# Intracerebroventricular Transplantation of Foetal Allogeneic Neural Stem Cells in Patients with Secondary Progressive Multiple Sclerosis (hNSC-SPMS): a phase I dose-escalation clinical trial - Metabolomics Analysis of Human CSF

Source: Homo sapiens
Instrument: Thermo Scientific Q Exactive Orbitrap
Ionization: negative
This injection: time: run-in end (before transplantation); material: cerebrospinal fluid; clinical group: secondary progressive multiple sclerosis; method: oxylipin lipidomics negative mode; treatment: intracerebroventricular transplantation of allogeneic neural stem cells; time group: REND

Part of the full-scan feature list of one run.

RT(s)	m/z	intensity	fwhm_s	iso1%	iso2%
353	142.0691	2.2e4	2	-	-
353	283.2642	1.1e5	2	-	-
353	141.0294	2.4e4	4	-	-
353	579.1615	2.5e4	3	-	-
354	653.0865	3.0e5	5	59	40
354	719.1494	1.6e5	4	58	72
354	752.1943	7.5e4	2	57	61
354	594.6295	6.2e4	3	-	-
354	773.2061	4.6e4	3	57	-
354	614.1310	4.1e4	2	-	-
354	767.2087	4.1e4	3	-	-
354	567.0884	2.7e5	3	44	31
354	766.2086	4.2e4	2	-	-
354	768.1891	3.0e4	2	-	-
354	187.0504	2.4e4	4	-	-
354	563.1294	6.5e4	2	54	35
354	713.1470	3.6e4	3	-	-
354	769.1870	2.8e4	2	-	-
355	667.1419	1.0e5	3	-	-
355	668.1424	7.7e4	3	51	-
355	727.1092	4.4e4	4	62	-
355	225.0071	2.0e4	3	-	-
355	273.1358	1.9e4	3	-	-
355	449.3126	3.7e4	4	-	-
356	198.0414	2.2e4	12	-	-
356	116.9272	2.3e4	6	-	-
357	129.0319	4.3e4	9	-	-
357	767.5320	3.3e4	2	-	-
357	741.5162	2.9e4	2	-	-
358	187.0506	1.9e4	4	-	-
358	339.1999	7.5e4	10	-	-
358	491.3593	6.0e4	5	29	-
358	159.0402	2.5e4	4	-	-
359	781.5476	5.1e4	2	-	-
359	795.5631	4.7e4	2	-	-
359	769.5472	4.2e4	2	-	-
359	256.1302	2.1e4	4	-	-
360	141.0296	2.1e4	19	-	-
360	497.0926	2.9e4	31	-	-
360	238.1195	2.4e4	4	-	-
360	253.1194	2.3e4	16	-	-
360	150.0742	2.2e4	10	-	-
360	267.1353	2.0e4	5	-	-
360	227.1031	2.7e4	5	-	-
360	294.1459	2.4e4	12	-	-
360	208.0973	2.3e4	3	-	-
360	219.0771	2.2e4	7	-	-
360	249.9780	2.0e4	4	-	-
361	174.0411	2.1e4	12	-	-
361	160.0699	2.3e4	3	-	-
361	175.0697	2.2e4	5	-	-
362	170.1177	2.0e4	5	-	-
362	194.0465	1.9e4	12	-	-
362	201.0663	2.0e4	3	-	-
363	189.0853	2.3e4	4	-	-
363	119.0431	2.1e4	9	-	-
364	113.0231	2.2e4	15	-	-
364	172.0381	2.0e4	4	-	-
365	189.0411	2.6e4	11	-	-
365	196.0720	2.4e4	25	-	-
365	120.0078	2.3e4	8	-	-
365	177.0409	1.9e4	4	-	-
365	214.0617	2.4e4	6	-	-
365	224.0933	2.3e4	9	-	-
365	205.0612	2.3e4	9	-	-
365	153.0295	2.2e4	5	-	-
365	196.0509	2.2e4	4	-	-
365	128.0116	2.0e4	2	-	-
365	148.0584	1.9e4	4	-	-
365	122.0109	2.3e4	7	-	-
365	127.0389	2.2e4	10	-	-
366	220.0723	2.5e4	6	-	-
366	176.0709	2.2e4	8	-	-
366	215.0569	2.0e4	9	-	-
366	193.0724	1.9e4	3	-	-
367	140.0453	2.8e4	27	-	-
368	618.4773	5.8e4	4	-	-
368	265.1557	2.4e4	9	-	-
368	251.1401	2.8e4	18	-	-
368	226.1082	2.6e4	25	-	-
368	172.0382	2.1e4	7	-	-
368	388.0978	2.0e4	5	-	-
369	205.0613	2.6e4	46	-	-
369	135.0664	2.5e4	15	-	-
369	151.0613	2.5e4	21	-	-
369	267.1352	1.9e4	7	-	-
369	143.0477	2.5e4	12	-	-
369	114.0741	2.2e4	9	-	-
369	186.0301	2.1e4	5	-	-
369	202.1078	2.0e4	19	-	-
369	143.0815	2.0e4	5	-	-
370	189.0852	2.1e4	4	-	-
370	142.0148	2.3e4	5	-	-
370	193.0725	2.2e4	5	-	-
371	156.0194	2.5e4	24	-	-
372	224.1286	2.4e4	16	-	-
372	272.1505	2.3e4	10	-	-
372	294.1460	2.3e4	3	-	-
373	208.0973	2.4e4	19	-	-
373	120.0079	2.0e4	4	-	-
373	733.1760	2.0e4	2	-	-
374	200.0459	2.9e4	24	-	-
374	170.1177	2.1e4	6	-	-
374	117.0081	2.1e4	3	-	-
374	214.0617	2.3e4	12	-	-
374	186.0413	2.2e4	18	-	-
374	265.1558	2.0e4	4	-	-
375	220.0722	2.3e4	4	-	-
375	153.0294	2.1e4	4	-	-
375	186.0301	2.0e4	5	-	-
376	113.0231	2.0e4	4	-	-
377	160.0616	2.5e4	11	-	-
377	189.0852	2.0e4	8	-	-
377	226.1193	2.0e4	11	-	-
377	215.0569	1.9e4	4	-	-
378	202.0729	2.3e4	11	-	-
378	177.0409	2.1e4	5	-	-
378	193.0724	2.0e4	9	-	-
378	214.1084	2.0e4	4	-	-
378	145.0586	2.4e4	7	-	-
378	231.1134	2.3e4	4	-	-
378	117.0081	2.2e4	7	-	-
378	220.0723	2.1e4	12	-	-
378	267.1353	2.1e4	2	-	-
378	225.0885	2.0e4	12	-	-
379	174.0411	2.5e4	18	-	-
379	160.0699	2.3e4	17	-	-
379	132.0321	2.0e4	10	-	-
379	511.2337	2.4e4	24	-	-
379	172.0381	2.2e4	8	-	-
379	263.1402	1.9e4	3	-	-
379	128.0116	1.9e4	2	-	-
380	187.0505	2.7e4	21	-	-
380	222.0781	2.6e4	17	-	-
380	196.0510	2.4e4	13	-	-
380	122.0109	2.1e4	5	-	-
381	254.1045	2.6e4	29	-	-
381	226.1193	2.5e4	22	-	-
381	194.0465	2.4e4	40	-	-
382	242.0934	1.9e4	2	-	-
382	201.0663	2.6e4	33	-	-
382	127.0389	2.4e4	7	-	-
383	294.1460	3.1e4	29	-	-
383	112.0754	2.3e4	6	-	-
383	239.1034	2.1e4	5	-	-
383	202.1078	2.0e4	8	-	-
384	214.0616	2.5e4	12	-	-
384	224.0935	2.2e4	3	-	-
384	447.0640	2.0e4	2	-	-
384	224.1035	2.4e4	13	-	-
384	155.0896	2.0e4	3	-	-
384	161.0538	1.9e4	5	-	-
385	224.1286	2.5e4	43	-	-
385	256.1301	2.2e4	3	-	-
386	227.1031	2.7e4	33	-	-
386	209.0826	2.3e4	13	-	-
386	312.1722	2.0e4	4	-	-
386	196.0720	2.6e4	16	-	-
386	156.0193	2.2e4	7	-	-
386	223.0728	2.1e4	10	-	-
387	198.0415	2.4e4	22	-	-
387	141.0546	1.9e4	7	-	-
387	258.1355	2.3e4	3	-	-
387	108.0077	2.3e4	15	-	-
388	213.1239	2.2e4	7	-	-
388	248.1040	2.6e4	30	-	-
388	225.0884	2.1e4	9	-	-
388	189.0851	2.2e4	3	-	-
388	215.0569	2.1e4	6	-	-
389	189.0410	2.3e4	6	-	-
389	132.0320	2.0e4	5	-	-
389	229.0728	2.3e4	6	-	-
390	249.9780	4.8e4	4	-	-
390	100.9322	2.4e4	6	-	-
390	159.0191	2.4e4	44	-	-
390	242.0934	2.0e4	3	-	-
390	253.1194	2.5e4	27	-	-
390	141.0296	2.2e4	7	-	-
390	447.0640	2.0e4	3	-	-
391	168.0193	2.1e4	3	-	-
391	151.0613	2.9e4	19	-	-
391	272.1505	2.6e4	20	-	-
391	235.1448	2.0e4	3	-	-
393	129.0320	6.2e4	56	-	-
393	174.0412	2.6e4	23	-	-
393	161.0539	2.5e4	7	-	-
393	117.0081	2.3e4	3	-	-
393	198.0415	2.3e4	2	-	-
393	463.2338	2.1e4	3	-	-
393	672.1001	2.1e4	4	-	-
393	233.0928	2.0e4	5	-	-
393	212.1035	2.5e4	9	-	-
394	174.1028	2.1e4	5	-	-
394	263.1402	1.9e4	4	-	-
394	265.1557	2.7e4	27	-	-
394	226.0982	2.5e4	23	-	-
394	155.0897	2.2e4	5	-	-
394	225.1603	2.2e4	7	-	-
395	127.0389	2.2e4	4	-	-
395	193.0725	2.1e4	9	-	-
395	258.1247	1.9e4	5	-	-
395	172.0382	2.1e4	14	-	-
395	211.0982	2.0e4	3	-	-
396	143.0477	3.0e4	41	-	-
396	202.0728	2.3e4	2	-	-
396	145.0585	2.0e4	4	-	-
396	411.1581	2.0e4	3	-	-
397	171.0430	2.3e4	4	-	-
397	156.0194	2.4e4	6	-	-
397	209.0826	2.4e4	5	-	-
397	224.1035	2.2e4	8	-	-
397	142.0146	2.1e4	2	-	-
397	447.0824	2.1e4	4	-	-
397	233.0927	1.9e4	2	-	-
398	186.0413	2.2e4	2	-	-
398	231.1133	2.1e4	2	-	-
398	220.0723	1.9e4	2	-	-
399	251.1401	2.7e4	22	-	-
399	148.0585	2.2e4	13	-	-
399	258.1354	2.1e4	4	-	-
399	212.1035	2.0e4	4	-	-
399	239.1034	2.0e4	3	-	-
400	190.0865	2.4e4	3	-	-
400	256.1300	2.0e4	2	-	-
401	213.1239	2.0e4	4	-	-
401	114.0741	2.0e4	4	-	-
401	242.0934	1.9e4	3	-	-
402	193.0724	2.2e4	3	-	-
402	223.0730	1.9e4	3	-	-
402	112.0754	2.1e4	16	-	-
402	162.0188	2.1e4	2	-	-
402	161.0539	2.0e4	4	-	-
403	202.0728	2.1e4	3	-	-
403	202.1079	2.2e4	9	-	-
403	163.0696	2.6e4	42	-	-
404	201.1027	2.0e4	5	-	-
404	170.1177	2.6e4	34	-	-
404	225.0885	2.4e4	6	-	-
405	189.0410	2.4e4	10	-	-
405	108.0077	2.2e4	8	-	-
405	198.0414	2.5e4	12	-	-
405	215.0822	2.4e4	10	-	-
405	210.0662	2.3e4	8	-	-
405	235.1448	2.0e4	3	-	-
405	223.0729	2.0e4	6	-	-
406	132.0321	2.4e4	2	-	-
406	222.0780	2.3e4	8	-	-
406	258.1247	2.2e4	8	-	-
406	210.1242	2.6e4	62	-	-
406	209.0826	2.6e4	10	-	-
406	160.0616	2.4e4	13	-	-
406	226.0982	2.3e4	16	-	-
406	155.0896	2.2e4	4	-	-
406	136.0756	1.9e4	8	-	-
406	120.0079	2.1e4	11	-	-
406	162.0188	1.9e4	6	-	-
407	186.0414	2.6e4	7	-	-
407	196.0510	2.2e4	24	-	-
407	225.0886	2.1e4	3	-	-
407	142.0148	2.0e4	2	-	-
408	156.0194	2.5e4	12	-	-
409	249.9780	2.5e4	5	-	-
409	189.0851	2.2e4	5	-	-
410	220.0723	2.4e4	9	-	-
410	146.0462	2.1e4	10	-	-
410	121.0225	2.0e4	7	-	-
410	171.0431	2.4e4	16	-	-
410	113.0231	2.3e4	6	-	-
411	145.0585	2.2e4	13	-	-
412	248.1040	2.7e4	13	-	-
412	114.0741	1.9e4	5	-	-
413	215.0569	2.1e4	8	-	-
414	213.1239	2.2e4	4	-	-
414	141.0546	2.2e4	9	-	-
414	201.1027	2.2e4	7	-	-
414	148.0585	2.2e4	5	-	-
414	226.1193	2.2e4	9	-	-
414	193.0725	1.9e4	6	-	-
414	202.0728	1.9e4	3	-	-
414	220.0723	2.1e4	4	-	-
414	222.0780	2.1e4	4	-	-
415	267.1352	2.4e4	8	-	-
415	155.0896	2.5e4	8	-	-
415	112.0754	2.2e4	12	-	-
415	159.0400	2.2e4	4	-	-
415	166.0693	2.1e4	4	-	-
